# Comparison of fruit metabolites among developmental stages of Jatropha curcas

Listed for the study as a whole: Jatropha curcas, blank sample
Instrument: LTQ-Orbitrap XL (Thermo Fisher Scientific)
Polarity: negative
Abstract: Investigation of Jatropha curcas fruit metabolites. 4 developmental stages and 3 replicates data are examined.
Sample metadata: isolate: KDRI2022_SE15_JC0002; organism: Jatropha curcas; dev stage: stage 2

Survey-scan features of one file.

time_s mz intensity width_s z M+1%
1495 673.211 1.2e5 12 1 51
1497 561.217 1.5e5 11 - -
1501 244.985 7.1e5 39 1 7
1501 569.073 2.6e5 403 - -
1501 225.064 1.7e5 12 - -
1501 1047.128 1.1e5 41 - -
1501 128.035 1.1e5 34 - -
1502 649.248 2.1e5 11 1 32
1502 631.092 1.1e5 37 - -
1504 437.053 6.2e5 11 1 24
1508 180.989 4.2e5 44 - -
1508 473.107 2.1e5 11 - -
1509 877.329 1.4e5 391 - -
1511 585.123 1.3e5 14 - -
1513 493.227 4.4e5 11 1 23
1513 707.134 1.2e5 11 2 65
1520 580.094 2.3e5 32 - -
1520 303.108 1.2e5 7 - -
1520 766.356 1.1e5 9 - -
1522 463.253 9.5e5 9 1 23
1522 525.196 1.1e5 9 - -
1524 491.212 3.3e5 9 1 20
1524 561.290 2.3e5 7 - -
1525 589.100 1.1e5 34 2 70
1527 580.596 1.9e5 21 - -
1527 1162.199 1.2e5 28 - -
1527 667.280 1.0e5 7 - -
1529 824.325 1.4e5 11 1 28
1529 225.064 1.3e5 21 - -
1529 523.253 1.2e5 7 - -
1529 617.076 1.2e5 7 - -
1529 225.057 1.1e5 34 - -
1531 397.162 1.8e5 14 - -
1531 511.193 1.0e5 11 - -
1532 515.248 1.0e6 9 1 24
1538 187.097 3.0e5 11 - -
1541 645.071 5.6e5 11 1 30
1541 167.035 1.3e5 11 - -
1543 463.253 1.2e5 14 - -
1545 489.269 1.9e5 11 1 21
1547 345.170 7.7e5 9 1 20
1547 101.024 7.4e5 341 - -
1547 491.212 3.5e5 12 1 25
1547 133.014 2.9e5 558 - -
1548 223.045 1.8e5 193 - -
1550 601.118 4.3e5 11 1 39
1550 483.199 3.6e5 16 1 26
1550 667.191 3.1e5 18 1 31
1550 431.097 1.7e5 12 1 24
1550 239.128 1.6e5 11 - -
1550 505.191 1.4e5 11 - -
1552 796.331 5.4e5 18 1 42
1552 225.065 1.6e5 14 - -
1554 343.045 4.6e5 11 1 20
1554 854.206 3.8e5 9 1 41
1554 725.066 2.3e5 11 1 32
1554 1057.207 1.9e5 7 - -
1554 541.074 1.8e5 11 1 21
1554 447.222 1.6e5 19 1 24
1554 487.050 1.5e5 18 - -
1554 568.093 1.0e5 9 - -
1555 483.235 3.2e5 16 1 24
1557 344.215 9.8e4 32 - -
1559 786.144 1.6e5 11 2 102
1559 469.227 1.2e5 9 - -
1561 499.180 1.2e5 7 - -
1564 555.221 1.3e5 9 - -
1566 463.253 2.1e5 11 1 22
1568 341.196 2.7e5 9 - -
1569 447.222 5.4e5 12 1 21
1569 483.199 2.8e5 16 1 21
1569 510.217 1.2e5 12 - -
1569 629.076 1.1e5 11 - -
1571 796.331 3.9e5 16 1 45
1571 343.212 3.5e5 42 - -
1571 491.212 1.7e5 11 - -
1571 805.327 1.6e5 9 1 32
1573 583.165 2.7e5 9 1 29
1573 667.191 2.2e5 16 - -
1573 669.187 1.4e5 12 1 40
1577 469.227 3.5e5 9 1 18
1577 385.149 1.5e5 7 - -
1578 601.227 1.1e5 11 - -
1580 838.377 1.3e5 9 1 43
1582 375.201 1.9e5 9 - -
1584 707.133 5.8e5 9 2 83
1584 461.107 5.2e5 9 1 21
1584 1415.274 3.2e5 9 1 69
1584 341.196 2.1e5 11 - -
1585 299.185 2.9e5 12 1 17
1585 227.065 2.1e5 366 - -
1587 772.659 2.1e5 19 1 44
1587 561.289 1.3e5 9 - -
1592 773.160 1.9e5 21 2 50
1596 347.113 2.3e5 11 1 13
1600 787.152 1.3e5 7 2 71
1600 949.092 1.1e5 53 1 52
1601 447.250 2.3e5 155 - -
1601 387.165 1.1e5 26 - -
1607 1179.207 2.4e5 34 1 61
1607 1161.196 2.4e5 51 1 58
1607 589.099 1.6e5 23 - -
1608 528.164 4.9e5 403 - -
1608 495.149 2.8e5 9 - -
1608 215.032 2.7e5 298 - -
1608 112.985 1.4e5 21 - -
1608 323.076 1.3e5 11 - -
1610 365.136 4.5e5 9 1 13
1610 580.094 2.4e5 25 2 74
1612 493.227 3.3e5 9 - -
1614 1320.650 1.8e5 118 - -
1614 322.122 1.5e5 35 - -
1614 225.057 1.2e5 9 - -
1614 1135.654 1.1e5 72 - -
1614 225.065 1.0e5 21 - -
1622 833.356 1.4e5 145 - -
1626 599.232 5.7e5 18 1 32
1626 708.142 3.4e5 11 2 78
1626 1417.290 2.1e5 9 1 59
1626 773.667 1.4e5 14 2 99
1626 491.284 1.3e5 11 - -
1628 1145.683 8.0e5 403 - -
1628 399.024 3.3e5 393 - -
1628 350.097 2.7e5 406 - -
1628 529.167 1.5e5 210 - -
1630 570.067 7.1e5 393 1 29
1630 1147.690 2.1e5 405 - -
1635 677.243 1.1e5 9 - -
1635 128.035 1.1e5 74 - -
1640 209.118 1.5e5 9 - -
1640 576.237 1.3e5 14 - -
1640 447.095 1.1e5 14 - -
1644 461.108 1.3e5 9 - -
1644 225.057 1.0e5 12 - -
1645 491.284 4.2e5 9 1 21
1647 419.133 2.2e5 9 1 25
1647 365.136 1.3e5 9 - -
1649 699.205 1.3e5 12 - -
1651 585.232 1.3e5 7 - -
1654 1449.789 2.2e5 359 - -
1661 1415.275 2.6e5 9 1 73
1663 707.134 4.4e5 9 2 75
1668 377.136 3.2e5 11 1 19
1670 447.258 1.0e6 14 1 18
1670 750.361 1.0e5 16 1 50
1670 437.230 1.0e5 12 - -
1672 429.081 1.0e5 16 - -
1674 221.962 3.1e5 730 - -
1674 301.201 1.6e5 11 - -
1675 598.278 1.9e5 9 1 23
1681 637.129 1.3e5 9 - -
1682 483.243 1.5e5 7 - -
1684 229.144 3.9e5 25 1 12
1684 341.196 2.1e5 9 - -
1684 589.191 1.2e5 11 1 34
1684 327.217 1.1e5 25 - -
1684 545.128 1.1e5 14 1 46
1684 211.133 1.1e5 30 - -
1688 759.321 1.4e5 11 - -
1691 698.213 3.9e5 405 - -
1693 119.035 4.4e5 510 - -
1695 113.024 8.4e5 599 - -
1700 349.105 9.9e5 879 1 3
1700 571.287 8.3e5 101 1 28
1700 341.196 2.0e5 12 1 18
1700 225.065 1.5e5 26 - -
1702 483.243 5.8e5 11 1 17
1702 125.024 2.6e5 221 - -
1702 437.238 1.3e5 7 - -
1702 1322.648 1.0e5 99 - -
1704 657.107 4.1e5 11 1 26
1704 411.097 1.1e5 166 - -
1705 613.285 2.0e5 11 - -
1711 253.056 3.4e5 302 1 7
1711 179.059 1.1e5 11 - -
1712 629.633 2.2e5 16 - -
1712 439.933 1.1e5 78 - -
1714 708.141 3.2e5 11 2 54
1714 1277.280 2.7e5 14 1 75
1714 638.136 1.8e5 18 2 71
1714 1417.292 1.4e5 11 1 72
1714 465.188 1.2e5 11 - -
1716 263.128 1.7e5 11 - -
1716 309.133 1.0e5 9 - -
1723 615.151 1.2e5 23 2 67
1725 661.399 9.9e4 18 - -
1727 620.125 1.3e5 21 - -
1734 630.140 1.0e5 16 - -
1737 449.274 8.9e5 16 1 23
1737 838.302 2.0e5 11 1 40
1737 752.377 1.1e5 32 - -
1737 603.243 1.1e5 14 - -
1741 634.148 1.1e5 12 - -
1744 511.159 3.8e5 14 1 34
1748 598.278 3.6e5 9 1 29
1751 325.183 9.8e4 67 - -
1753 180.059 4.0e5 786 - -
1753 463.209 2.4e5 12 1 15
1753 257.175 9.9e4 26 - -
1758 911.332 1.2e5 18 1 35
1758 225.064 1.1e5 25 - -
1760 423.250 1.0e5 126 - -
1762 607.250 2.3e5 11 1 24
1764 477.280 1.1e5 37 - -
1769 476.277 3.7e5 54 - -
1773 615.152 1.4e5 21 2 90
1773 808.330 1.2e5 12 1 49
1774 341.196 1.7e5 11 - -
1774 532.230 1.6e5 11 - -
1776 623.269 3.1e5 12 1 33
1776 1319.646 1.9e5 397 - -
1776 339.180 1.0e5 11 - -
1780 629.131 5.0e5 24 2 64
1781 630.640 1.1e5 9 - -
1785 288.998 1.5e5 23 - -
1785 705.638 1.1e5 12 - -
1786 171.102 2.3e5 10 - -
1786 657.447 1.6e5 8 - -
1788 488.240 2.3e5 8 1 28
1788 463.209 1.8e5 12 - -
1790 635.131 1.9e5 10 2 48
1790 705.136 1.1e5 13 - -
1791 636.139 1.7e5 15 2 61
1791 1417.290 1.6e5 22 - -
1791 1241.260 1.2e5 8 1 60
1791 667.157 1.0e5 20 2 42
1791 543.149 9.8e4 13 - -
1793 708.142 4.2e5 13 2 72
1795 661.248 2.5e5 18 1 36
1795 645.144 1.9e5 13 2 61
1796 1418.294 1.1e5 17 - -
1796 872.254 1.0e5 17 2 72
1798 327.210 6.1e5 10 - -
1798 327.205 1.7e5 13 - -
1800 390.212 1.0e6 15 1 20
1800 507.280 7.9e5 13 1 21
1800 211.134 4.8e5 10 1 15
1800 229.144 3.3e5 11 - -
1800 1157.542 2.8e5 11 1 55
1800 677.423 2.4e5 8 1 41
1800 551.180 2.1e5 11 1 28
1800 239.128 1.6e5 11 - -
1801 941.611 1.8e5 11 1 49
1801 327.228 1.7e5 10 - -
1801 395.204 1.5e5 17 - -
1801 327.208 1.5e5 13 - -
1811 743.326 1.8e5 17 1 41
1811 225.064 1.4e5 10 - -
1811 225.057 1.1e5 9 - -
1817 384.078 1.7e5 59 - -
1818 1107.259 1.1e5 31 - -
1818 465.224 1.0e5 10 - -
1822 737.357 2.4e5 9 1 39
1825 479.227 4.8e5 12 - -
1825 259.060 2.6e5 10 - -
1825 277.034 1.3e5 17 - -
1827 661.274 1.4e5 178 - -
1829 629.131 9.1e5 33 2 62
1829 273.076 1.5e5 9 - -
1830 152.995 5.4e5 24 - -
1832 620.125 3.5e5 21 2 54
1832 759.320 1.0e5 17 1 47
1834 653.203 3.2e5 132 - -
1834 479.240 2.3e5 109 - -
1836 709.149 2.1e5 40 - -
1836 623.269 1.7e5 12 1 27
1836 645.144 1.6e5 19 2 63
1839 463.208 3.0e5 12 - -
1839 636.138 2.0e5 21 2 69
1841 576.292 1.2e5 10 - -
1843 1366.645 3.6e5 10 1 79
1843 1281.511 3.2e5 10 1 70
1843 968.379 2.7e5 10 1 57
1843 1152.371 2.5e5 10 1 70
1844 237.076 3.9e5 10 - -
1846 591.246 4.8e5 10 1 31
1846 655.200 2.2e5 142 - -
1846 709.651 1.5e5 33 2 52
1848 143.035 4.0e5 386 - -
1848 609.266 1.5e5 9 - -
1848 1291.295 1.0e5 21 - -
1849 737.358 1.4e5 9 - -
1849 433.223 1.1e5 14 - -
1851 783.347 2.9e5 139 - -
1851 423.002 1.9e5 12 1 28
1853 534.245 1.1e5 10 - -
1855 1263.560 1.4e5 137 1 67
1858 782.343 6.7e5 151 - -
1858 152.996 6.3e5 127 - -
1858 613.297 2.3e5 60 - -
1858 913.469 2.2e5 12 1 55
1858 542.222 1.0e5 10 - -
1861 490.256 2.5e5 8 1 27
1861 631.237 1.2e5 12 - -
1863 868.480 1.8e5 85 - -
1863 663.264 1.3e5 15 1 40
1868 433.224 1.2e5 12 - -
1871 1241.259 4.4e5 13 1 60
1876 895.337 1.3e5 16 1 52
1878 481.243 5.8e5 10 1 23
1878 392.228 5.1e5 11 1 19
1878 509.295 4.5e5 15 1 26
1878 211.133 2.7e5 11 - -
1878 1159.559 1.3e5 13 1 48
1878 397.220 1.1e5 10 - -
1880 1261.285 4.9e5 40 1 65
1880 229.144 1.8e5 11 - -
1880 463.209 1.4e5 10 - -
1880 1289.280 1.4e5 15 - -
1880 553.195 1.1e5 13 - -
1880 911.331 1.0e5 10 - -
1883 630.139 3.3e5 35 2 72
1885 867.476 2.6e5 102 - -
1885 621.133 2.4e5 39 2 56
1888 727.331 4.3e5 15 1 37
1888 171.102 1.2e5 12 - -
1893 389.172 3.7e5 10 - -
1895 209.118 2.5e5 10 - -
1895 273.076 1.5e5 12 - -
1895 343.212 1.2e5 17 - -
1896 227.128 2.7e5 10 - -
1898 627.206 6.4e5 10 1 38
1898 583.216 2.0e5 14 1 27
1898 331.175 1.2e5 10 - -
1900 363.180 1.9e5 10 - -
1900 447.258 1.0e5 10 - -
1902 327.217 7.0e5 17 1 15
1902 191.056 6.6e5 832 - -
1902 242.175 1.4e5 9 - -
1903 477.211 9.9e4 12 1 37
1905 519.234 1.2e5 10 - -
1907 225.065 1.0e5 14 - -
1908 654.207 1.1e5 51 - -
1910 463.208 1.1e5 12 - -
1912 325.201 1.6e5 10 - -
1917 325.183 2.7e5 65 - -
1917 578.308 2.7e5 10 1 27
1919 344.978 9.9e5 14 1 6
1919 280.982 8.2e5 14 1 8
1922 481.242 8.3e5 10 1 25
1922 119.035 4.6e5 232 - -
1922 1241.259 1.1e5 31 1 85
1924 227.128 1.6e5 10 - -
1924 620.125 1.2e5 35 - -
1927 1273.285 2.3e5 38 1 56
1927 541.263 1.2e5 9 - -
1929 573.289 2.1e5 10 1 29
1929 636.139 1.2e5 29 2 66
1936 433.224 1.2e5 14 - -
1938 593.262 2.9e5 10 1 35
1940 441.930 1.3e5 314 - -
1943 492.271 3.5e5 10 1 18
1952 465.224 4.7e5 12 1 30
1952 463.208 1.3e5 9 - -
1952 1259.269 1.2e5 44 - -
1954 287.068 1.0e5 9 - -
1954 473.057 9.9e4 9 - -
1955 629.222 3.4e5 14 1 36
1955 600.200 1.4e5 10 1 38
1955 471.060 1.4e5 10 - -
1955 729.346 1.3e5 14 - -
1957 213.149 2.1e5 9 - -
1959 1243.274 2.4e5 63 - -
1959 793.232 1.2e5 12 1 47
1962 674.309 2.2e5 11 1 30
1962 545.170 1.2e5 11 - -
1962 759.443 1.1e5 9 1 37
1962 307.191 1.0e5 11 - -
1968 345.227 1.8e5 18 1 19
1969 459.201 2.2e5 12 1 27
1969 385.222 1.5e5 11 - -
1971 1244.278 1.6e5 55 - -
1975 477.211 2.3e5 16 1 29
1982 623.269 4.4e5 32 1 33
1989 152.996 3.8e5 44 - -
1989 794.307 1.4e5 12 1 68
1992 329.232 4.6e5 14 1 20
1992 743.326 1.8e5 14 1 37
1994 575.306 1.1e5 11 - -
1996 615.151 1.3e5 51 - -
1998 499.253 1.3e5 11 - -
1999 304.112 3.2e5 412 - -
1999 1135.654 1.1e5 122 - -
2001 1259.269 2.2e5 21 1 60
2001 543.279 1.4e5 9 - -
2001 435.241 1.1e5 44 - -
2005 571.216 1.3e5 28 1 36
2005 1241.259 9.8e4 34 - -
2006 327.217 3.2e5 21 - -
2006 508.274 2.7e5 35 1 15
2006 429.248 1.0e5 9 - -
2008 465.224 1.7e5 12 - -
2010 580.324 2.8e5 12 1 30
2010 1245.289 1.4e5 53 - -
2013 581.273 2.1e5 16 1 38
2015 309.206 2.5e5 25 - -
2021 1146.686 5.5e5 414 - -
2022 529.167 1.3e5 71 - -
2024 445.198 5.9e5 12 1 22
2024 325.201 2.9e5 14 1 19
